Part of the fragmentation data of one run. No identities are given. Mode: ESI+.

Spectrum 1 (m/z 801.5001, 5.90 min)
136.904 30
147.113 28
173.925 29
244.047 26
287.153 40
324.860 25
371.163 28
395.908 26
439.328 29
448.937 32
477.323 31
538.407 27
651.056 32
801.500 100

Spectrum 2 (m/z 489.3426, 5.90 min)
179.910 33
242.985 30
244.875 39
245.277 34
295.193 37
302.020 33
331.792 33
365.150 37
375.090 36
383.161 37
390.070 37
399.154 29
419.173 38
489.345 100

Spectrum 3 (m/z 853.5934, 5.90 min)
162.997 18
203.022 27
217.080 22
230.900 21
252.963 24
365.093 25
400.878 20
425.267 27
648.727 19
649.209 23
695.982 23
784.310 19
833.075 24
853.586 100

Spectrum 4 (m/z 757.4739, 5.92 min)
128.954 10
200.098 9
297.915 7
329.241 8
345.031 9
378.176 8
385.918 7
403.049 8
438.828 9
505.142 8
507.274 7
523.084 8
619.491 7
757.472 100

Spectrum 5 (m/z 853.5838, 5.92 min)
136.007 23
216.916 19
220.064 23
226.050 22
444.844 20
462.200 28
483.072 23
522.156 28
634.752 27
686.142 21
767.287 22
773.441 19
787.760 19
853.580 100

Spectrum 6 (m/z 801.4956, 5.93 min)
229.050 42
239.076 44
254.920 47
308.967 36
372.884 37
466.863 41
537.416 40
545.873 54
574.841 54
600.756 49
669.401 39
677.023 44
797.560 39
801.493 100

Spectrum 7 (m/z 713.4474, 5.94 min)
113.055 9
131.939 10
142.066 16
184.105 9
215.085 10
278.912 9
306.158 12
371.175 11
377.101 13
460.781 9
530.109 9
641.333 11
711.676 12
713.443 100

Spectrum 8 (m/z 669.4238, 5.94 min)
97.100 5
171.058 5
207.035 6
230.138 5
243.118 5
373.188 5
419.203 6
483.663 7
513.921 6
514.074 6
578.890 8
602.592 6
667.425 6
669.422 100

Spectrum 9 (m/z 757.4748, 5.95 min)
318.905 27
371.163 25
372.174 23
373.161 24
378.196 26
390.179 29
407.176 25
415.109 29
416.071 25
429.254 28
429.304 26
457.910 27
511.811 28
757.478 100

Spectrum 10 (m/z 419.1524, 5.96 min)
149.022 40
159.919 61
175.037 36
210.102 51
225.943 51
233.101 50
258.876 36
261.222 56
263.079 44
335.086 100
340.936 36
347.843 41
363.080 42
365.103 72

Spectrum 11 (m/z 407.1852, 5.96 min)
121.029 26
133.031 28
133.063 24
190.024 27
213.047 100
247.113 26
248.077 30
250.138 25
278.101 27
325.007 31
331.100 28
349.108 41
350.119 24
407.180 50

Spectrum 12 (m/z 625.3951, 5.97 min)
188.071 5
199.099 6
234.293 6
259.090 6
271.168 7
320.897 6
371.167 5
414.966 5
419.222 5
459.140 5
475.090 6
570.349 6
614.660 6
625.394 100

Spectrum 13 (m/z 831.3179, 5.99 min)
371.089 91
372.093 17
427.154 100
428.156 23
429.157 8

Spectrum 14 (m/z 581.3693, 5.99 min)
112.054 7
141.052 9
172.066 7
214.116 7
243.119 12
244.115 7
245.909 7
246.112 7
259.121 7
303.142 7
371.171 9
494.830 8
529.100 8
581.366 100

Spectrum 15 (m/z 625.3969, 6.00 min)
199.102 31
259.109 27
308.914 28
349.103 29
371.030 34
377.083 31
378.090 29
427.159 66
427.231 28
468.067 28
542.136 82
542.626 35
623.449 29
625.388 100

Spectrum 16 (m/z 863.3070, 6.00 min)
178.097 22
272.927 25
371.093 64
372.087 29
374.091 18
375.787 18
425.848 24
427.155 100
428.155 43
450.139 24
458.292 20
588.134 21
744.995 21
810.204 22

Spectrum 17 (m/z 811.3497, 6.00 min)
99.043 21
146.901 16
360.086 18
371.089 59
393.077 22
408.187 17
427.142 100
428.154 41
533.113 19
598.046 18
622.431 25
720.953 17
809.315 18
809.445 17

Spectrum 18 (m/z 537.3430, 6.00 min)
115.992 6
142.085 7
171.064 8
185.064 7
197.041 9
266.930 7
272.158 7
287.148 7
331.188 10
351.060 9
371.075 13
423.049 7
451.065 7
537.344 100

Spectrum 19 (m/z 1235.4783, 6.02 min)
371.091 27
372.093 6
427.154 100
428.155 25
429.158 5

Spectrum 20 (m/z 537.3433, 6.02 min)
149.080 11
155.066 11
158.082 10
188.068 10
194.099 10
245.036 9
365.138 9
370.233 11
371.095 9
427.165 9
441.082 9
461.083 9
475.372 8
537.336 100

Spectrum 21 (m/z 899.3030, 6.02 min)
153.136 5
371.090 55
372.091 11
394.084 5
427.150 100
427.212 6
428.161 34
429.163 7
435.075 10
449.137 10
453.134 7
672.720 5
799.206 6
851.251 5

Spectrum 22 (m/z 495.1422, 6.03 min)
142.064 11
245.136 11
341.417 14
353.058 13
357.086 12
363.857 12
365.168 13
371.090 100
372.090 20
373.083 12
394.072 13
411.063 12
493.313 80
493.419 11

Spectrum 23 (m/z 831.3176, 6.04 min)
371.090 100
372.093 29
373.097 4
427.152 99
428.156 23
429.161 6

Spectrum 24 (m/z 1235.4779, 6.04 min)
152.040 3
182.085 4
272.323 4
288.698 4
371.089 17
371.951 3
372.092 10
387.255 4
427.152 100
428.001 4
428.153 25
428.209 4
446.171 3
449.156 3

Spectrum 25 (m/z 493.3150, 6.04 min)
153.060 20
242.997 20
284.953 22
287.151 22
315.173 20
333.763 22
339.078 19
369.131 20
371.090 78
381.183 18
407.166 23
419.164 24
427.158 21
493.313 100

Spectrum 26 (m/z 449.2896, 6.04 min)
156.069 11
258.991 12
276.116 10
279.134 10
288.083 11
310.049 11
337.171 11
357.681 12
369.138 12
384.152 12
395.065 13
419.179 12
447.299 11
449.288 100

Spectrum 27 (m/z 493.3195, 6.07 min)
116.118 47
118.921 69
314.148 47
357.147 51
358.166 68
369.134 55
371.092 100
383.160 64
387.120 64
402.158 53
419.169 74
421.188 47
437.180 57
456.279 74

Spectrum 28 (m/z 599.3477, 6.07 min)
120.083 47
123.114 56
186.124 41
193.088 45
225.104 52
285.299 52
365.222 100
366.244 79
375.961 47
412.234 93
551.910 47
552.214 62
553.351 61
597.316 57

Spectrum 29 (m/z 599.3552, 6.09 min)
123.114 49
125.986 48
155.011 42
157.869 49
256.100 43
365.231 100
371.172 35
391.280 41
412.220 36
441.767 43
505.352 73
506.332 37
532.107 42
552.322 34

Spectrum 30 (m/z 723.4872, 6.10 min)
213.040 26
331.900 34
336.915 29
371.083 34
389.165 34
392.947 32
421.247 42
457.172 27
521.050 27
536.847 25
586.812 26
604.963 33
683.338 27
723.495 100

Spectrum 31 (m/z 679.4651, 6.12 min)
146.986 12
281.110 13
331.133 13
349.091 11
371.096 13
372.097 12
384.000 14
448.807 12
469.205 12
473.123 14
501.516 13
574.774 11
593.161 13
679.460 100

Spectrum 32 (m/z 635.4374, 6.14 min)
225.886 23
233.070 24
357.150 23
358.332 22
371.159 40
412.138 21
426.088 19
429.893 19
520.161 19
529.449 24
547.851 22
580.260 19
591.058 25
635.437 100

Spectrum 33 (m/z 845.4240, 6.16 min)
371.156 4
392.159 27
393.169 10
415.773 3
433.121 3
434.205 100
435.159 3
435.209 20
436.212 4

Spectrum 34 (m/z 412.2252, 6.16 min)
144.080 57
185.110 18
199.094 10
211.091 11
240.113 100
241.090 16
254.133 15
256.109 64
257.115 15
268.105 9
296.176 21
324.169 27
325.170 10
371.162 13

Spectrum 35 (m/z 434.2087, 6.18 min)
139.005 53
145.027 57
202.039 50
203.115 59
255.971 82
264.933 76
311.297 49
361.075 53
369.141 69
378.147 53
387.137 99
393.155 57
393.364 54
405.158 100

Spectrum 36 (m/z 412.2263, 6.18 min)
144.080 45
145.079 22
183.095 23
185.104 20
186.125 26
240.115 70
241.083 41
254.129 27
256.107 100
268.113 24
285.040 20
296.177 22
324.167 49
325.177 23

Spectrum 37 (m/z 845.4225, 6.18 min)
246.112 11
251.827 15
288.914 12
292.334 12
359.156 12
392.154 37
413.657 15
419.266 11
434.205 100
435.205 24
437.181 13
439.206 11
474.187 12
509.088 13

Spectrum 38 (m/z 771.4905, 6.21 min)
129.987 12
135.010 11
200.022 11
225.780 12
316.963 12
357.148 10
443.146 12
444.146 14
599.117 11
685.375 15
687.412 11
721.936 11
769.928 11
771.482 100

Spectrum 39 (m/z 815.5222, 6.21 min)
183.098 30
257.184 27
292.797 30
294.065 28
329.171 27
372.868 28
393.318 32
487.121 30
501.123 36
518.142 28
556.948 30
774.452 42
797.771 33
815.518 100

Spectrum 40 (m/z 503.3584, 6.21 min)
200.100 48
202.920 36
217.120 35
233.091 42
241.157 52
246.084 38
256.100 50
279.087 42
299.156 33
366.039 34
371.170 40
382.118 34
409.309 40
503.356 100

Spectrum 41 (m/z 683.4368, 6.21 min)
121.992 21
155.068 24
170.088 25
188.068 19
240.027 23
401.196 23
412.133 19
417.227 20
423.933 22
441.094 20
592.742 20
604.404 22
680.493 21
683.431 100

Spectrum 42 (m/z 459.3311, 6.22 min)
192.038 23
203.042 31
268.095 30
323.090 27
336.064 28
365.098 37
366.036 25
371.052 27
378.067 20
393.069 19
408.058 24
420.959 23
421.053 24
459.333 100

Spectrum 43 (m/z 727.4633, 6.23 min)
227.122 8
245.127 8
271.154 10
284.261 8
301.156 7
305.207 9
306.122 8
309.086 9
357.153 8
413.281 8
458.049 10
502.305 8
641.352 10
727.461 100

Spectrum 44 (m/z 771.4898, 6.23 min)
171.076 14
207.109 12
233.061 12
350.180 11
351.217 11
443.151 26
444.146 11
459.268 12
550.761 10
671.360 14
685.382 23
725.181 12
733.243 11
771.483 100

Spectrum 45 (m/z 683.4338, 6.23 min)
183.101 8
186.081 9
264.193 16
337.025 7
371.168 9
391.193 7
463.955 8
487.516 7
557.272 7
597.327 20
598.333 9
681.368 7
681.789 8
683.436 100

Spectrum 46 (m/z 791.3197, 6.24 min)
134.994 14
209.108 19
301.149 19
335.124 15
366.368 14
370.290 18
370.401 14
371.163 100
372.169 18
374.411 25
419.193 17
421.172 18
496.123 19
733.286 14

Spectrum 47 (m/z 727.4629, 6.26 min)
156.081 17
199.102 13
215.078 15
218.072 13
229.266 17
231.111 12
238.863 12
287.140 15
301.142 13
312.085 13
384.112 14
449.185 13
463.273 13
727.456 100

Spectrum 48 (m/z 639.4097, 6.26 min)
145.095 7
156.077 7
187.084 7
199.099 7
215.087 7
288.143 7
305.130 7
361.191 14
375.197 8
547.454 8
553.303 11
563.236 7
636.380 8
639.408 100

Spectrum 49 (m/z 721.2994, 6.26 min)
142.040 10
229.142 7
245.087 7
260.097 7
279.094 8
287.975 8
289.263 11
301.140 100
302.146 21
315.144 8
371.162 22
401.152 7
427.111 13
441.248 10

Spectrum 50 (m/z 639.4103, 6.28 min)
156.077 5
171.064 3
199.092 3
200.099 3
204.980 3
287.138 4
301.140 5
322.357 3
361.190 5
362.193 4
371.158 3
484.480 3
553.301 5
639.408 100

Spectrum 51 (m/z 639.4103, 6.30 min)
127.040 5
156.076 12
169.079 5
188.065 5
248.934 6
250.182 6
271.158 8
301.146 8
371.154 9
550.420 6
553.287 11
554.299 6
637.401 5
639.407 100

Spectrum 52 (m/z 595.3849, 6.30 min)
131.824 4
139.081 5
142.054 4
155.068 6
173.041 5
199.100 6
243.122 6
271.141 5
320.958 5
321.233 5
375.189 4
469.258 5
509.271 8
595.383 100

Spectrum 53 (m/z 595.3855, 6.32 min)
156.076 18
171.062 8
174.881 5
186.083 8
199.088 6
215.085 7
218.078 6
243.120 8
474.664 5
509.269 9
510.014 5
510.294 5
511.287 6
595.380 100

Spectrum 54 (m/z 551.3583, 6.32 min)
111.041 9
135.008 5
156.079 5
170.088 6
171.055 7
188.046 5
234.966 6
244.136 5
246.105 5
287.144 7
425.219 7
465.244 5
466.534 5
551.353 100

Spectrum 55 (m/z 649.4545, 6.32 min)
146.932 4
191.925 3
224.914 3
307.673 3
371.156 3
395.978 3
399.981 6
443.810 5
481.217 4
482.274 3
504.760 3
517.200 5
555.108 4
649.449 100

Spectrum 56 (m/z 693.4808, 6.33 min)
201.008 16
211.926 16
288.911 14
301.138 20
311.294 15
372.169 15
401.945 18
414.188 15
472.836 14
491.095 21
583.749 15
639.412 14
691.472 18
693.476 100

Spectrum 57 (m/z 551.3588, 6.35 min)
111.036 8
156.074 7
171.061 9
172.066 5
186.088 5
188.054 6
199.096 8
213.111 5
229.106 5
327.966 6
465.248 13
466.256 7
514.677 5
551.354 100

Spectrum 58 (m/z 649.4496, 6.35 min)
96.026 6
124.083 10
242.758 6
267.089 6
269.698 6
283.182 7
320.156 8
371.158 7
565.132 9
590.563 11
609.946 6
640.998 6
647.302 7
649.450 100

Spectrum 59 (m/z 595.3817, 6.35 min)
118.973 15
141.050 18
154.929 16
155.068 16
156.066 16
201.081 20
218.904 18
253.866 18
259.946 18
294.195 21
376.825 16
510.280 15
524.285 17
595.375 100

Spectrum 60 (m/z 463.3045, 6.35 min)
99.045 13
100.079 15
111.042 12
156.096 15
175.071 17
200.095 16
215.089 17
242.969 13
337.152 13
357.164 12
377.190 24
404.019 12
419.173 16
463.301 100

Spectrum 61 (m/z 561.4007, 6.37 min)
123.122 6
250.191 6
258.123 5
283.925 5
321.393 5
349.186 6
370.443 5
393.210 6
396.858 5
417.926 5
445.140 5
489.301 6
558.404 5
561.394 100

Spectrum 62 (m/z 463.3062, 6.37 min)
127.036 13
129.065 10
171.060 10
173.088 12
184.901 11
215.078 10
217.067 10
249.775 9
314.211 10
337.147 18
377.196 9
429.310 12
461.219 11
463.301 100

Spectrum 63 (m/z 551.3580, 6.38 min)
127.033 19
170.043 19
181.808 27
186.086 26
188.068 22
200.092 17
220.932 21
314.843 20
327.847 16
395.907 20
426.206 18
507.334 19
549.327 16
551.355 100

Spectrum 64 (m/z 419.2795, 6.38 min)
127.040 26
133.072 28
135.008 32
149.895 32
280.058 27
294.048 28
295.099 41
297.114 31
336.063 37
349.064 28
365.105 48
365.164 27
366.106 38
419.275 100

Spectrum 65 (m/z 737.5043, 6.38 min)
111.954 14
132.990 10
174.129 14
259.936 11
278.844 11
288.920 12
294.919 13
412.023 9
420.179 14
421.004 12
421.228 10
515.341 14
636.621 14
737.498 100

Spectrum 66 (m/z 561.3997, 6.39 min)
118.095 7
142.070 6
241.039 6
316.799 7
371.153 7
372.176 6
393.205 15
396.101 6
400.462 6
417.357 7
493.108 7
541.291 6
557.459 6
561.396 100

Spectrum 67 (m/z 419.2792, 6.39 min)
119.047 24
133.072 25
141.052 25
171.062 24
183.114 24
251.161 29
267.066 22
284.053 27
301.138 23
333.166 44
365.099 72
366.103 21
417.247 23
419.275 100

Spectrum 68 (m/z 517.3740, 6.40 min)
135.006 5
213.784 5
244.133 7
245.953 6
255.110 5
260.832 5
285.332 6
292.052 6
344.878 6
347.982 5
383.149 5
447.958 6
481.780 8
517.372 100

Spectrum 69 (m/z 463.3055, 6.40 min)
141.005 13
169.087 12
178.980 15
211.057 14
217.120 16
234.082 15
242.178 13
258.945 12
349.093 12
365.129 13
385.173 15
401.168 19
419.182 14
463.302 100

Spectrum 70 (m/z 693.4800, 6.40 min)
156.985 7
162.999 8
243.931 8
269.113 7
344.135 7
388.289 7
413.269 7
475.098 8
519.814 7
566.097 7
566.191 9
613.529 7
683.722 7
693.471 100

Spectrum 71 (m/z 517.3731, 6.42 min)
189.112 7
193.082 7
227.185 9
315.155 7
333.159 10
349.204 14
359.969 8
404.804 8
408.420 7
416.451 7
467.088 8
497.299 7
507.488 8
517.373 100

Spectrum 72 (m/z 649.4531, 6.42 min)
226.960 9
247.134 7
250.235 7
284.003 7
288.130 7
360.917 8
371.171 8
464.469 9
485.839 14
485.936 8
491.232 8
547.454 7
647.478 7
649.447 100

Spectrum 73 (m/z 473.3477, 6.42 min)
156.953 8
172.113 6
204.061 5
235.037 6
249.952 5
279.060 6
335.313 7
387.161 13
410.184 6
416.021 5
421.850 7
427.683 8
457.670 7
473.344 100

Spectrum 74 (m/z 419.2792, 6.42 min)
235.070 27
261.157 25
276.076 24
292.120 24
296.055 29
296.105 29
332.085 30
333.101 32
334.017 26
335.055 28
347.088 27
349.079 24
365.093 58
419.277 100

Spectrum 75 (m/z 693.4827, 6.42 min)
158.979 29
216.927 25
217.153 26
296.268 30
305.137 29
309.212 28
331.229 24
342.274 25
354.166 28
371.143 32
371.168 62
427.152 25
490.827 29
693.485 100

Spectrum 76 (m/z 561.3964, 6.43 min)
200.055 16
228.904 14
265.080 35
297.128 31
311.287 19
333.167 30
391.201 25
420.457 17
453.079 23
496.376 27
558.400 25
559.388 18
561.398 100

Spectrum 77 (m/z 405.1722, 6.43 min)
159.042 54
171.034 43
203.068 33
205.879 40
212.051 41
214.049 39
219.087 33
261.050 34
283.258 47
284.268 60
319.156 38
331.099 43
349.106 100
350.107 70

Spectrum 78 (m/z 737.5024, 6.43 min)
169.893 38
241.946 35
259.920 37
335.886 28
352.026 35
402.772 27
547.193 31
573.113 32
575.112 38
576.090 28
601.584 38
614.220 46
689.329 28
737.504 100

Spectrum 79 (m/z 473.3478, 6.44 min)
118.082 11
149.055 13
173.112 10
175.058 10
282.057 11
303.183 8
308.347 11
319.757 11
345.248 9
367.175 8
378.005 14
387.658 13
405.212 11
473.342 100

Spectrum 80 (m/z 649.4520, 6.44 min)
177.049 12
231.165 12
315.048 11
321.214 13
352.078 11
365.141 11
371.168 27
393.231 16
468.191 10
541.245 12
555.300 11
604.423 11
613.036 19
649.445 100

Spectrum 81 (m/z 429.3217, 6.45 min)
159.061 12
289.842 12
297.183 11
311.291 26
312.294 19
319.284 9
327.177 9
337.386 9
338.209 15
348.083 16
351.074 10
371.167 10
426.391 11
429.319 100

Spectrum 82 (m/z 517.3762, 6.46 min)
104.852 27
114.848 18
218.157 25
245.086 19
246.078 18
250.169 22
289.100 22
293.175 35
371.184 20
379.174 17
387.149 16
429.203 29
462.438 18
517.372 100

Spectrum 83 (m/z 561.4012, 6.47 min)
221.847 4
221.939 5
240.867 4
261.016 5
274.109 5
293.087 5
293.173 7
295.196 5
301.021 4
345.193 4
409.164 4
418.684 6
457.985 4
561.396 100

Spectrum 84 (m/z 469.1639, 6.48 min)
172.116 5
198.969 5
273.078 6
301.138 5
303.020 5
341.001 5
371.081 10
395.090 8
403.204 5
413.100 100
414.101 33
415.103 10
467.312 5
469.163 16

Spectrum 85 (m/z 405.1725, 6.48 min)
118.091 35
133.086 28
135.048 33
149.019 27
151.033 34
213.054 38
223.055 27
283.265 67
292.079 30
311.315 40
323.165 34
347.255 35
349.115 100
350.124 98

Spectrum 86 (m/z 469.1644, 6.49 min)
158.961 5
184.164 5
189.014 6
240.972 6
242.984 5
333.141 7
349.213 5
413.100 100
413.957 5
414.107 28
415.103 14
416.126 6
432.115 6
469.163 14

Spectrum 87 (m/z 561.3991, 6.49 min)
184.885 9
220.938 8
288.924 7
289.209 6
292.205 8
293.152 7
415.254 5
418.061 4
477.153 6
510.554 6
545.853 5
559.384 6
559.525 6
561.400 100

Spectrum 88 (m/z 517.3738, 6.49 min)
104.997 4
219.936 4
227.200 4
265.080 4
310.778 4
325.876 4
376.018 4
414.925 4
425.874 5
440.434 4
455.293 4
457.193 5
493.166 4
517.371 100

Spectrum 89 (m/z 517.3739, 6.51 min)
137.151 6
145.131 6
243.133 6
243.723 7
261.132 6
274.257 7
282.961 6
339.155 6
394.286 6
407.146 7
409.760 6
499.098 6
510.518 6
517.371 100

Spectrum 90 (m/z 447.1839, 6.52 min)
155.056 49
159.043 98
166.096 57
213.053 63
274.122 52
304.106 48
331.094 52
332.092 52
349.104 86
391.119 100
392.118 72
392.186 55
394.127 61
419.201 52

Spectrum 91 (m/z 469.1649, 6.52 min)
184.888 61
202.897 85
226.903 64
347.155 61
368.355 61
371.156 58
383.161 68
413.096 100
440.676 59
444.226 64
463.303 75
463.539 59
467.262 83
467.378 69

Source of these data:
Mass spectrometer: maXis
Material: natural product library compound MLS001076861
Method: Bruker maXis qTOF, positive ESI, C18 reversed phase LC-MS/MS
Run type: standard
Dataset: NIH Natural Products Library
Accession: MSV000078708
